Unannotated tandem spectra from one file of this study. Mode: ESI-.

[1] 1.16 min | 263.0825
peak_list <- data.frame(productMz = c(178.029, 136.018, 177.025, 163.010, 72.044, 151.019, 80.962),
  int = c(100, 21, 7, 7, 7, 6, 5))

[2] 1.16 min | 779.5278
peak_list <- data.frame(productMz = c(779.531, 752.525, 279.226, 281.246, 277.209, 283.257, 777.508),
  int = c(100, 77, 17, 9, 8, 6, 4))

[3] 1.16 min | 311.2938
peak_list <- data.frame(productMz = c(311.293, 183.012),
  int = c(100, 1))

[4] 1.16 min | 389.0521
peak_list <- data.frame(productMz = c(277.129, 79.958, 275.112, 389.052, 146.084, 309.100, 325.093, 217.119, 243.136, 147.061, 144.911, 128.018),
  int = c(100, 50, 45, 37, 35, 28, 15, 12, 11, 6, 6, 4))

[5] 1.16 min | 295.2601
peak_list <- data.frame(productMz = c(295.259, 59.012, 81.952, 87.003, 93.041, 147.056),
  int = c(100, 5, 1, 1, 1, 1))

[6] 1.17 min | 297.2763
peak_list <- data.frame(productMz = c(297.275, 183.006, 138.051, 163.030, 182.045, 184.019, 59.011, 162.028, 72.999),
  int = c(100, 15, 10, 3, 2, 2, 2, 2, 1))

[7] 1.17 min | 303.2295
peak_list <- data.frame(productMz = c(59.011, 303.231, 231.168, 259.236, 83.048, 285.218, 205.192, 71.011, 177.160, 41.000, 191.103, 67.052, 163.146),
  int = c(100, 70, 13, 12, 11, 8, 7, 7, 5, 4, 4, 4, 3))

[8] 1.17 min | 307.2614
peak_list <- data.frame(productMz = c(307.260, 79.955, 80.965, 87.004, 96.005, 163.037, 211.016, 259.240),
  int = c(100, 4, 1, 1, 1, 1, 1, 1))

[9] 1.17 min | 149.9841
peak_list <- data.frame(productMz = c(79.957, 42.000, 94.981, 122.975, 64.972),
  int = c(100, 47, 32, 25, 3))

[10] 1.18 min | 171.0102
peak_list <- data.frame(productMz = c(79.956),
  int = c(100))

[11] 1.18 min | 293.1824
peak_list <- data.frame(productMz = c(281.250, 293.181, 79.956, 80.964, 221.158),
  int = c(100, 60, 18, 7, 5))

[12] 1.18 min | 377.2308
peak_list <- data.frame(productMz = c(281.245),
  int = c(100))
